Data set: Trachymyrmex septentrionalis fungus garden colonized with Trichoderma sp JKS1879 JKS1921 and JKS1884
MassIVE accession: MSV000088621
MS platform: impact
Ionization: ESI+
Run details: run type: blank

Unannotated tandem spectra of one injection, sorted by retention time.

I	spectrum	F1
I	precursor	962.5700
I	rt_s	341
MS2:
157.0200(27)
169.0902(27)
184.0775(56)
214.1185(27)
217.1249(29)
229.1524(28)
259.1506(30)
263.1500(28)
282.1859(28)
305.1771(45)
343.2104(29)
370.2160(34)
405.2127(28)
453.2979(63)
483.3077(44)
654.3538(33)
666.4184(45)
962.5724(999)
END

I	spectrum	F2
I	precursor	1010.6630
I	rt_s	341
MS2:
269.1838(187)
340.2215(305)
340.2567(168)
368.2574(354)
369.2556(226)
382.2712(150)
425.2729(337)
426.2750(231)
453.3071(999)
454.3086(271)
467.3284(209)
510.3306(207)
539.3203(371)
638.3932(349)
723.4412(307)
724.4384(185)
780.4639(212)
893.5554(173)
END

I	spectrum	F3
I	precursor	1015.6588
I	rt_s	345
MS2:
239.1255(46)
240.1294(44)
257.1302(85)
340.2200(45)
341.1844(47)
341.2229(50)
355.2199(45)
425.2747(146)
426.2697(47)
453.3105(106)
454.3185(50)
460.1981(45)
639.3869(81)
640.3923(66)
724.4273(73)
725.4355(59)
895.5598(53)
1015.6526(999)
END

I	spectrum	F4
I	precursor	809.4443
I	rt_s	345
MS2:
146.9825(187)
151.0787(74)
157.0988(75)
184.0802(207)
208.0024(80)
257.1130(860)
258.1189(150)
284.1658(150)
328.1836(127)
342.2249(71)
353.2200(94)
355.2731(77)
356.1413(73)
356.1827(999)
357.1839(244)
369.2126(234)
441.2316(397)
603.5391(74)
END

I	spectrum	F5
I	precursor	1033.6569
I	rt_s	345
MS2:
159.1100(55)
249.1328(60)
255.1458(53)
354.2943(53)
359.1774(72)
368.2582(62)
453.3041(149)
513.3118(61)
567.3566(63)
666.4346(70)
752.4539(108)
809.4822(86)
1015.6693(60)
1029.6541(53)
1029.6855(94)
1030.6749(101)
1031.6793(164)
1033.6664(999)
END

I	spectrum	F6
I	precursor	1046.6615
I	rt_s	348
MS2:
175.0412(11)
197.1194(11)
261.1177(11)
263.1830(12)
282.1854(17)
294.1885(12)
356.1915(14)
384.2242(18)
469.2570(12)
476.3342(12)
483.2800(13)
553.3204(16)
585.3511(18)
612.2339(13)
653.4033(23)
738.4506(20)
1044.6406(13)
1046.6639(999)
END

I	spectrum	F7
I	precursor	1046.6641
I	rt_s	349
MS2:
104.1038(20)
136.0788(35)
175.0816(20)
185.0836(20)
240.0487(25)
257.1253(22)
271.1251(21)
332.3182(24)
384.2201(23)
409.0173(21)
542.3141(20)
554.3191(23)
567.3508(33)
594.3665(23)
622.0700(25)
737.4501(28)
1044.6487(25)
1046.6611(999)
END

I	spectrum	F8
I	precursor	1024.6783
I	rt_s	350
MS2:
269.1876(489)
340.2609(333)
368.2521(999)
369.2578(300)
439.2950(558)
453.3073(767)
496.3134(428)
510.3197(250)
553.3312(682)
567.3511(306)
652.3999(785)
653.4012(299)
666.4208(358)
737.4572(847)
738.4646(334)
794.4764(442)
795.4815(256)
907.5480(233)
END

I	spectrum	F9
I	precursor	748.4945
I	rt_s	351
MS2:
111.1207(19)
184.0759(143)
269.1908(34)
300.2796(15)
327.1955(14)
341.3125(15)
350.2866(16)
362.2468(20)
368.2503(25)
381.2483(16)
476.2472(14)
512.2678(19)
561.4835(54)
562.4937(48)
605.5511(46)
606.5438(25)
730.4963(15)
748.4937(999)
END

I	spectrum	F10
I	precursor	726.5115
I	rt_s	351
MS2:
129.1047(135)
184.1673(91)
212.1640(307)
242.1501(121)
256.1284(90)
269.1873(999)
270.1883(220)
271.1282(106)
299.1708(130)
340.2593(481)
341.2604(90)
368.2536(812)
369.2560(151)
370.2348(63)
453.3019(557)
454.3121(203)
510.3225(307)
511.3357(65)
END

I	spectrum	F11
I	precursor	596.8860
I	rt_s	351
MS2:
129.1063(158)
184.1706(241)
212.1666(562)
229.1914(311)
269.1855(999)
270.1895(120)
299.1690(373)
310.2096(200)
314.1464(153)
328.1568(127)
340.2579(348)
356.1903(131)
368.2550(799)
399.2362(122)
413.2187(121)
453.3036(241)
484.2974(141)
512.2798(178)
END

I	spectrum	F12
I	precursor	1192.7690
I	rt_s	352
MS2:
368.2545(384)
453.3073(789)
454.3071(152)
510.3245(204)
512.2831(122)
567.3488(414)
568.3488(197)
666.4186(594)
667.4227(281)
751.4749(999)
752.4759(470)
753.4763(165)
808.4989(114)
865.5212(224)
866.5177(113)
964.5834(415)
965.5878(200)
1077.6719(133)
END

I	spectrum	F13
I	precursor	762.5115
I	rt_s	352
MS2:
184.0754(999)
185.0784(121)
239.2362(77)
575.5040(220)
576.5110(128)
762.5104(731)
END

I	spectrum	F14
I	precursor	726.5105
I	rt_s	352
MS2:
142.0901(122)
184.0753(145)
201.1607(184)
215.1775(114)
256.1351(157)
269.1904(106)
270.1920(95)
271.1322(999)
273.1314(100)
324.2250(106)
368.2552(239)
369.2125(163)
370.1956(551)
453.3087(205)
455.2462(244)
589.5469(107)
631.4186(195)
632.4228(118)
END

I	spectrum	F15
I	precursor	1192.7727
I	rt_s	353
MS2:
368.2529(165)
369.2573(100)
453.3052(560)
454.3102(185)
510.3330(116)
512.2766(104)
540.3052(126)
567.3524(266)
568.3452(101)
666.4182(445)
667.4197(209)
751.4692(999)
752.4731(386)
865.5139(115)
866.5215(118)
964.5841(241)
965.5926(194)
966.5871(93)
END

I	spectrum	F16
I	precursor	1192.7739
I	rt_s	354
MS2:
368.2557(465)
369.2610(125)
453.3076(999)
454.3082(297)
455.2665(111)
510.3319(197)
512.2831(127)
567.3518(498)
568.3551(154)
666.4160(653)
667.4153(235)
751.4714(937)
752.4759(350)
865.5226(214)
866.5132(119)
964.5864(313)
965.5858(176)
1077.6664(125)
END

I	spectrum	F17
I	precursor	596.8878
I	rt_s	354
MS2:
129.1049(164)
197.1299(283)
212.1642(631)
229.1935(360)
269.1840(999)
270.1403(182)
270.1855(203)
271.1844(195)
299.1679(453)
310.2122(283)
324.2311(152)
327.1992(144)
340.2562(219)
368.2525(658)
395.2744(140)
427.2299(174)
453.3040(422)
512.2822(181)
END

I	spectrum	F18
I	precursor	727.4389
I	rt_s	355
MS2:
201.1606(539)
215.1776(149)
257.1144(972)
270.1460(177)
324.2267(119)
342.2020(134)
356.1808(251)
357.1782(130)
369.2142(164)
370.1969(999)
371.2048(232)
384.2162(146)
441.2303(152)
455.2483(815)
456.2539(167)
589.5573(342)
631.4169(440)
632.4167(139)
END

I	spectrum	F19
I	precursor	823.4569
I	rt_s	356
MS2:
128.0754(48)
184.0744(73)
257.1131(999)
258.1158(115)
284.1607(202)
328.1890(41)
342.2011(203)
369.2121(181)
370.1966(930)
371.1970(197)
455.2484(497)
456.2528(202)
END

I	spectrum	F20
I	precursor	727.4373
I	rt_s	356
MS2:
201.1612(507)
202.1641(117)
257.1141(995)
258.1155(111)
270.1470(122)
284.1604(110)
342.2024(264)
356.1844(109)
369.2111(303)
370.1958(999)
371.2014(237)
383.2263(126)
409.2772(122)
455.2491(904)
456.2516(308)
589.5536(263)
631.4161(605)
632.4149(268)
END

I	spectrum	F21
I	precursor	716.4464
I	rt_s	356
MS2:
128.0744(83)
201.1611(251)
211.1455(123)
257.1140(999)
258.1161(130)
284.1610(261)
324.2258(327)
325.2309(87)
342.2040(144)
369.2119(636)
370.1971(870)
371.2033(199)
395.2661(98)
409.2801(521)
410.2841(122)
455.2495(618)
456.2517(132)
692.4371(94)
END

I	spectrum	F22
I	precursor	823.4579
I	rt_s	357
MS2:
128.0726(129)
184.0739(282)
228.1416(72)
256.1290(792)
257.1140(999)
258.1212(138)
270.1418(136)
284.1607(120)
328.1921(69)
341.1797(93)
342.2013(126)
355.1927(100)
369.2114(622)
370.1941(873)
371.2041(172)
454.2612(356)
455.2527(324)
456.2550(151)
END

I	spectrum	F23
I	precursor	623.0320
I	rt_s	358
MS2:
211.1464(63)
289.9427(62)
324.2267(81)
331.9549(128)
351.9603(112)
353.9538(70)
393.9689(238)
413.9762(153)
415.9708(133)
455.9864(218)
457.9831(57)
475.9948(226)
477.9896(410)
478.9847(53)
540.0059(999)
541.0109(111)
558.0173(347)
623.0317(847)
END

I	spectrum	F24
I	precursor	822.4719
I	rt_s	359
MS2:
104.1111(64)
184.0737(491)
208.9504(60)
228.1293(120)
242.1499(104)
256.0951(75)
256.1298(999)
257.1199(228)
270.1362(64)
284.1595(173)
342.2059(99)
355.1933(124)
369.2133(737)
370.2083(269)
371.2280(88)
384.2274(67)
411.2902(58)
454.2640(284)
END

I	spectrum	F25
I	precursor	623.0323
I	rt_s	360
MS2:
289.9438(61)
324.2303(52)
329.9586(51)
331.9523(105)
351.9587(87)
353.9543(51)
393.9708(241)
413.9774(141)
415.9706(157)
455.9883(202)
457.9848(81)
475.9924(251)
477.9903(418)
478.9870(58)
540.0067(999)
541.0084(127)
558.0168(329)
623.0327(982)
END

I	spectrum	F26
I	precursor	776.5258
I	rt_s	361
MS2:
184.0743(83)
461.3108(13)
522.3663(5)
631.4222(14)
759.5033(8)
774.5186(7)
776.5270(999)
END

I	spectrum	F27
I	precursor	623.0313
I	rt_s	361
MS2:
125.9954(54)
211.1452(114)
289.9428(75)
324.2270(147)
331.9539(114)
351.9596(59)
353.9565(60)
393.9704(209)
413.9770(151)
415.9735(152)
455.9867(178)
457.9809(65)
475.9951(207)
477.9892(388)
540.0054(999)
541.0084(113)
558.0153(309)
623.0333(953)
END

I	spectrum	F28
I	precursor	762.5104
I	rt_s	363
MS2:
125.0039(8)
169.1335(8)
184.0478(8)
184.0741(134)
185.0749(9)
203.1285(9)
270.1452(14)
282.1812(14)
313.2739(8)
355.1968(18)
498.3823(12)
575.5055(55)
576.5046(22)
617.3907(9)
744.4979(11)
745.4929(7)
760.6021(19)
762.5103(999)
END

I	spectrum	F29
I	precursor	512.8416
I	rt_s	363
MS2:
118.1266(149)
184.1716(239)
212.1656(710)
214.1205(118)
242.1507(105)
269.1860(999)
270.1890(168)
271.1420(121)
271.1768(174)
299.1714(265)
328.1984(137)
340.2589(242)
353.2168(138)
356.1902(221)
368.2533(403)
427.2656(180)
453.3063(164)
455.2608(146)
END

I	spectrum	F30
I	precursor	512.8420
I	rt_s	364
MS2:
118.1263(163)
184.1722(242)
212.1661(763)
213.1711(127)
257.1250(133)
269.1860(999)
270.1905(134)
271.1386(145)
271.1789(132)
299.1714(310)
340.2575(181)
353.2154(128)
356.1906(263)
368.2538(340)
370.2072(150)
427.2647(162)
453.3069(115)
455.2593(122)
END

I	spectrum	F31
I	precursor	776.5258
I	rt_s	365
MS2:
184.0760(42)
409.2811(7)
461.3021(6)
593.4188(5)
631.4282(7)
774.5182(6)
776.5266(999)
END

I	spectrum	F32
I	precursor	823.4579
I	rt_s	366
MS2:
102.0591(44)
128.0741(57)
184.0762(61)
257.1140(999)
258.1165(185)
284.1605(126)
342.2015(213)
343.2031(64)
369.2116(180)
370.1952(847)
371.2033(126)
455.2475(473)
456.2537(147)
END

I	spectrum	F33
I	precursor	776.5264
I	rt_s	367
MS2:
155.0087(6)
179.1503(7)
184.0741(122)
256.1829(6)
270.1441(21)
310.2120(12)
355.1965(9)
438.1995(6)
440.2454(9)
461.3064(17)
546.3277(7)
591.4886(9)
622.0403(6)
756.4406(8)
756.9462(7)
758.5211(6)
774.5031(40)
776.5261(999)
END

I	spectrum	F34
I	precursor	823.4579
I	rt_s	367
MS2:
184.0728(337)
257.1140(993)
258.1213(153)
268.1643(65)
270.1418(64)
271.1244(151)
284.1618(161)
299.1716(68)
342.1986(238)
369.2119(384)
370.1968(999)
371.2084(272)
384.2081(93)
385.2128(64)
405.2689(66)
454.2566(105)
455.2464(583)
456.2572(226)
END

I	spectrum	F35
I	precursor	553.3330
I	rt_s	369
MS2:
100.0822(96)
102.0616(102)
128.0737(325)
142.0877(93)
229.1330(93)
243.1351(107)
256.1294(100)
257.1130(999)
258.1081(125)
270.1444(509)
271.1521(173)
327.1974(170)
342.2121(128)
369.2117(144)
370.1981(173)
371.2017(86)
475.2060(77)
550.5877(117)
END

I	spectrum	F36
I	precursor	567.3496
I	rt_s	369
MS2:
101.0746(99)
114.0949(84)
142.0903(187)
214.1556(136)
242.1509(128)
270.1443(999)
271.1476(166)
383.2306(185)
384.2274(56)
END

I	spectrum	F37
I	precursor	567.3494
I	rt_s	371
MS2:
101.0774(239)
114.0971(217)
114.1334(79)
143.0882(73)
184.0856(92)
214.1538(186)
228.1329(119)
242.1519(304)
257.1317(89)
270.1443(999)
271.1484(262)
282.2773(93)
300.2874(132)
341.2221(176)
383.2248(185)
384.2404(115)
482.3080(100)
564.6407(268)
END

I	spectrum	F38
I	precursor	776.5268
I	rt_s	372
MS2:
169.1408(10)
184.0753(129)
197.1331(13)
199.1123(10)
218.1618(8)
270.1476(30)
283.1880(7)
299.1700(13)
314.2055(7)
355.1959(34)
396.2650(10)
399.2570(7)
440.2508(33)
631.4140(12)
758.5182(21)
759.5083(12)
774.5032(13)
776.5263(999)
END

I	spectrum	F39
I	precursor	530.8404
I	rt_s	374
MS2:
118.1264(314)
129.1059(78)
184.1712(377)
212.1659(916)
213.1687(124)
231.2087(99)
242.1500(47)
269.1862(999)
270.1891(166)
299.1728(46)
310.2089(75)
340.2585(284)
341.2625(53)
356.1941(49)
368.2538(494)
369.2564(102)
453.3081(123)
521.8370(54)
END

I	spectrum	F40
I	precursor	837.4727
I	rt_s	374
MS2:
142.0895(98)
184.0739(106)
257.1120(64)
270.1473(49)
271.1292(999)
272.1337(106)
284.1628(121)
328.1889(54)
356.2168(153)
369.2099(127)
370.2015(81)
384.2112(669)
385.2166(94)
455.2502(64)
469.2667(461)
470.2633(101)
END

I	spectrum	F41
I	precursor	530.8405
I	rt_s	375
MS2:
118.1267(405)
129.1062(105)
184.1712(439)
185.1728(46)
212.1654(892)
213.1683(112)
231.2067(95)
242.1519(55)
269.1861(999)
270.1890(151)
310.2080(57)
340.2585(215)
341.2625(48)
368.2535(410)
369.2570(79)
453.3054(116)
463.2623(62)
521.8345(70)
END

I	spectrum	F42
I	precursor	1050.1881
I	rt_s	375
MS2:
368.2544(70)
453.3064(243)
454.3088(73)
567.3502(163)
586.3892(108)
666.4171(351)
667.4228(122)
751.4713(791)
752.4747(344)
753.4781(80)
808.4932(429)
809.4963(180)
921.5786(999)
922.5808(455)
923.5826(146)
1038.6934(324)
1039.7004(172)
1040.6971(76)
END

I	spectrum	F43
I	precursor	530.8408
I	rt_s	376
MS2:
118.1263(306)
119.1288(61)
129.1057(134)
184.1712(415)
185.1756(46)
212.1655(999)
213.1694(73)
231.2058(81)
269.1854(907)
270.1894(165)
299.1704(48)
310.2110(69)
340.2577(246)
341.2602(70)
368.2535(370)
369.2562(83)
453.3072(72)
454.3107(47)
END

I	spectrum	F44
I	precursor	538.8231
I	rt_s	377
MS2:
269.1843(35)
317.6601(29)
329.6791(32)
338.6876(54)
339.1902(34)
352.1974(44)
360.1910(37)
361.1979(42)
404.7326(31)
438.2369(36)
466.2697(32)
520.8140(78)
521.3168(30)
529.8181(232)
530.3157(149)
530.8198(92)
536.6078(133)
538.8237(999)
END

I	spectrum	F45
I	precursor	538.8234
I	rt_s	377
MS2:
115.0737(63)
118.1292(88)
212.1602(62)
220.9907(60)
309.1734(64)
354.1379(64)
360.2024(68)
381.7100(62)
401.7210(66)
412.2780(95)
438.2311(61)
520.8098(100)
529.8195(492)
530.3174(108)
531.3193(111)
531.8107(83)
536.6091(588)
538.8230(999)
END

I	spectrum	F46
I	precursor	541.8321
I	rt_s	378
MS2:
105.0682(75)
184.1740(133)
201.1263(75)
212.1689(306)
248.0861(90)
269.1796(79)
299.1740(73)
339.1816(102)
412.2786(271)
451.2691(78)
457.2599(74)
529.8251(96)
530.3248(96)
538.8253(429)
539.3265(437)
539.8219(105)
540.3293(144)
541.8325(999)
END

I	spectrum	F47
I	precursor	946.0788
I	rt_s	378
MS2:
282.1804(107)
341.1811(82)
355.1970(255)
374.2385(94)
440.2488(337)
441.2539(102)
639.3450(71)
653.3613(225)
654.3633(74)
724.3983(120)
738.4180(329)
739.4144(114)
754.4792(80)
768.5001(999)
769.5007(456)
770.5040(121)
837.4839(154)
838.4894(115)
END

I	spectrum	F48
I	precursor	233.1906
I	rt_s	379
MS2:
107.0543(999)
108.0509(88)
121.0698(160)
135.0843(432)
136.0868(98)
163.1117(103)
END

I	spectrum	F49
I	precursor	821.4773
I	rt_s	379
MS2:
102.0623(47)
142.0916(92)
184.0744(289)
240.1770(42)
243.1348(57)
257.1127(50)
268.1660(182)
271.1295(999)
272.1316(87)
353.2177(157)
356.2153(95)
370.1953(44)
384.2119(731)
385.2138(165)
469.2628(442)
470.2703(115)
END

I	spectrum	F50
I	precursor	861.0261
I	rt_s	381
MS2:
184.0742(428)
256.1285(205)
296.1974(261)
355.1967(565)
381.2485(370)
440.2495(999)
441.2532(203)
442.2645(201)
509.3050(191)
568.3079(200)
612.4080(348)
626.4212(657)
627.4249(313)
653.3619(351)
666.4197(157)
667.3775(274)
724.3987(186)
809.4461(220)
END

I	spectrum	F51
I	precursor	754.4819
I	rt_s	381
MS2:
169.1341(250)
184.0749(217)
197.1289(315)
212.1647(215)
242.1507(160)
269.1857(485)
282.1799(999)
283.1949(205)
340.2575(216)
368.2526(875)
369.2540(168)
374.2410(150)
381.2488(343)
453.3053(934)
454.3074(270)
509.3075(173)
524.3450(304)
754.4805(386)
END

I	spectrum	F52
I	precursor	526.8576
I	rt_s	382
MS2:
118.1270(203)
198.1863(530)
226.1811(828)
227.1832(138)
242.1506(127)
271.1401(122)
271.1753(148)
283.2011(999)
284.2044(160)
299.1716(320)
328.1981(129)
354.2735(200)
356.1919(321)
382.2692(390)
384.2231(137)
441.2791(131)
467.3212(173)
469.2745(118)
END

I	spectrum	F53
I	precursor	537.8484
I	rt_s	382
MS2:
118.1269(316)
129.1061(86)
198.1858(699)
199.1900(85)
226.1807(999)
227.1844(139)
231.2073(96)
283.2018(954)
284.2047(173)
310.2095(48)
354.2744(123)
355.2783(41)
382.2668(265)
383.2726(74)
395.2597(42)
467.3228(82)
530.3236(44)
END

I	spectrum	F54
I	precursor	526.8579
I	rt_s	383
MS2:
118.1269(155)
129.1061(148)
173.0983(139)
198.1864(477)
226.1809(870)
227.1826(138)
231.2072(130)
257.1261(123)
271.1418(198)
271.1761(196)
283.2007(999)
284.2050(164)
299.1713(379)
354.2748(127)
356.1918(244)
382.2704(328)
384.2261(124)
467.3236(164)
END

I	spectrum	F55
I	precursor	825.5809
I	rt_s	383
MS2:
184.0758(58)
212.1667(98)
269.1858(322)
270.1862(67)
340.2229(999)
341.2255(241)
453.3077(584)
454.3100(171)
538.3583(350)
539.3635(120)
595.3798(198)
596.3827(58)
708.4673(42)
END

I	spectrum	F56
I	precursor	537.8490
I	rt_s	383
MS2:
118.1281(180)
157.0961(91)
163.1104(82)
198.1903(589)
199.1911(129)
226.1802(999)
227.1856(221)
228.1814(90)
271.1439(111)
283.2002(849)
284.2046(183)
356.1870(118)
382.2670(188)
449.2496(128)
467.3182(82)
502.3177(81)
504.3429(90)
529.8011(82)
END

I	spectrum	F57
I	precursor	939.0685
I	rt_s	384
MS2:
282.1846(270)
341.1812(389)
440.2523(254)
454.2659(491)
523.3161(133)
653.3671(152)
667.3770(562)
738.4168(306)
752.4314(422)
753.4445(203)
754.4858(237)
755.4684(748)
756.4684(296)
768.5012(999)
769.5008(855)
770.4910(199)
837.4915(533)
838.4903(325)
END

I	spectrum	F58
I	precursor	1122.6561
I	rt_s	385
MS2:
341.1826(570)
355.1966(503)
426.2335(534)
427.2358(179)
440.2483(292)
454.2644(511)
582.3223(160)
639.3450(733)
640.3512(287)
667.3780(562)
724.4026(902)
725.4003(304)
738.4194(225)
752.4293(700)
753.4349(369)
837.4835(999)
838.4865(428)
1122.6704(195)
END

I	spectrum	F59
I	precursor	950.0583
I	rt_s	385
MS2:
282.1807(345)
341.1825(305)
355.1951(487)
426.2325(223)
440.2503(551)
454.2638(245)
653.3631(386)
738.4114(419)
752.4285(244)
766.4830(380)
767.4839(236)
768.4944(666)
769.4877(999)
770.4851(401)
777.4548(353)
790.4785(310)
837.4801(347)
838.4821(229)
END

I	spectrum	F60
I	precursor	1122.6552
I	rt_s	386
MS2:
341.1813(241)
355.1974(568)
426.2323(293)
440.2508(999)
441.2493(277)
454.2688(199)
568.3083(171)
639.3506(272)
653.3608(605)
654.3593(202)
667.3774(224)
724.3942(333)
738.4131(731)
739.4184(352)
752.4288(235)
837.4800(568)
838.4899(293)
1122.6423(155)
END

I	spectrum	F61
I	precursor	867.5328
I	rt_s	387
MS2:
256.1297(236)
296.1970(261)
355.1967(679)
381.2492(392)
440.2494(999)
441.2515(243)
442.2627(235)
454.2639(220)
509.3058(205)
568.3099(170)
612.4088(179)
626.4233(963)
627.4266(306)
667.3786(724)
668.3824(272)
669.3876(145)
738.4163(226)
823.4702(259)
END

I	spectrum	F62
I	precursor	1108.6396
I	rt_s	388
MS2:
256.1296(166)
341.1799(155)
355.1955(421)
440.2493(999)
441.2498(253)
454.2648(231)
568.3055(156)
653.3649(115)
667.3779(919)
668.3834(374)
669.3753(96)
682.6428(125)
738.4173(387)
739.4137(132)
752.4240(95)
823.4726(453)
824.4722(266)
1108.6472(90)
END

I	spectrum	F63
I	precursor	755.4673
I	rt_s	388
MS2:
157.1364(64)
169.1353(187)
184.0760(314)
185.1299(93)
197.1292(496)
198.1339(54)
229.1533(49)
258.1065(81)
282.1811(999)
283.1840(161)
353.2529(85)
357.2135(90)
381.2487(302)
382.2545(81)
510.2899(142)
511.2953(45)
638.3472(77)
755.4665(363)
END

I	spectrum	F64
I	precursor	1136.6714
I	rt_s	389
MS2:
270.1447(116)
355.1978(529)
356.2021(101)
440.2499(999)
441.2523(236)
442.2529(56)
568.3073(176)
653.3625(736)
654.3666(256)
738.4150(977)
739.4172(354)
740.4243(95)
851.5005(282)
852.5017(118)
938.5350(80)
1033.6000(85)
1034.6176(64)
1136.6709(125)
END

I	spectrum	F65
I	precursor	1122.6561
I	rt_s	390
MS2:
256.1283(156)
341.1807(861)
342.1836(128)
355.1974(122)
440.2485(254)
454.2648(764)
455.2649(207)
582.3264(151)
639.3408(121)
667.3779(925)
668.3803(345)
724.3950(146)
752.4316(999)
753.4329(457)
837.4840(944)
838.4860(420)
924.5173(133)
1122.6656(121)
END

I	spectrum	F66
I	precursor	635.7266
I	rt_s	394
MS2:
169.1351(138)
197.1290(245)
199.1084(545)
214.1186(104)
229.1551(114)
242.1495(134)
270.1447(999)
271.1469(126)
282.1808(621)
283.1835(107)
299.1715(365)
355.1983(916)
356.1981(178)
357.2117(120)
384.2238(210)
395.2643(133)
440.2496(312)
441.2497(114)
END

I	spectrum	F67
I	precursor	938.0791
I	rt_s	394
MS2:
282.1811(189)
341.1815(176)
355.1948(253)
395.2612(122)
440.2502(243)
454.2663(214)
653.3629(323)
667.3690(187)
738.4106(356)
739.4142(127)
752.4374(228)
755.4689(999)
756.4733(320)
768.4982(647)
769.4989(539)
770.4921(180)
837.4797(224)
838.4980(145)
END

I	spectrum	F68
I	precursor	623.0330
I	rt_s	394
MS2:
211.1447(42)
289.9449(79)
296.1960(66)
331.9534(108)
351.9606(86)
393.9702(214)
413.9778(128)
415.9728(140)
455.9868(174)
457.9824(51)
475.9944(210)
477.9896(305)
478.9912(42)
540.0066(999)
541.0076(103)
558.0165(296)
623.0324(913)
END

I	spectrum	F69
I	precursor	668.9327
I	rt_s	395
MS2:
129.1058(99)
212.1656(308)
269.1862(781)
270.1888(118)
299.1703(300)
340.2591(360)
356.1915(179)
368.2536(999)
369.2562(222)
384.2248(147)
441.2802(135)
453.3062(600)
454.3098(162)
469.2766(193)
512.2831(156)
567.3502(111)
597.3362(170)
666.4188(98)
END

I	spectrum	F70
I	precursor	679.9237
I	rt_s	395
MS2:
118.1263(184)
184.1704(158)
212.1651(387)
213.1668(73)
231.2066(79)
242.1500(114)
269.1854(854)
270.1902(149)
299.1713(77)
340.2596(351)
341.2582(94)
351.2994(68)
368.2531(999)
369.2553(219)
453.3058(488)
454.3116(123)
608.3720(160)
609.3736(74)
END

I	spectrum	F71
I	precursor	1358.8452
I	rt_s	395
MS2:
184.0723(13)
204.0932(6)
226.0900(8)
269.1782(11)
510.3439(6)
532.3137(6)
575.4987(12)
666.3976(8)
751.4597(8)
808.5961(18)
870.5474(7)
1049.5760(7)
1049.6394(10)
1050.6324(11)
1219.7476(8)
1220.7562(12)
1221.7891(10)
1358.8455(999)
END

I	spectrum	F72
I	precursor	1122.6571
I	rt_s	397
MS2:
256.1286(101)
341.1813(722)
342.1841(105)
454.2652(719)
455.2673(195)
582.3240(156)
667.3792(914)
668.3809(361)
669.3823(83)
752.4299(999)
753.4344(451)
754.4390(89)
837.4849(979)
838.4897(439)
839.4893(118)
924.5150(98)
925.5233(55)
1122.6577(157)
END

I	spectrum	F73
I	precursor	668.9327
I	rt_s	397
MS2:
212.1657(281)
269.1846(844)
270.1881(177)
271.1759(132)
299.1723(320)
340.2589(392)
351.3030(116)
356.1909(218)
368.2552(999)
369.2571(199)
384.2245(171)
441.2834(152)
453.3083(627)
454.3129(132)
469.2786(286)
512.2821(236)
597.3369(177)
666.4185(121)
END

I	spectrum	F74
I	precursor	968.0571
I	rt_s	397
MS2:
341.1823(96)
355.1964(316)
440.2493(334)
441.2539(109)
653.3679(241)
654.3637(118)
667.3801(77)
738.4181(250)
739.4211(163)
769.4940(132)
790.4828(286)
791.4696(999)
792.4675(495)
793.4723(133)
837.4857(132)
851.5038(85)
965.5530(104)
968.0667(916)
END
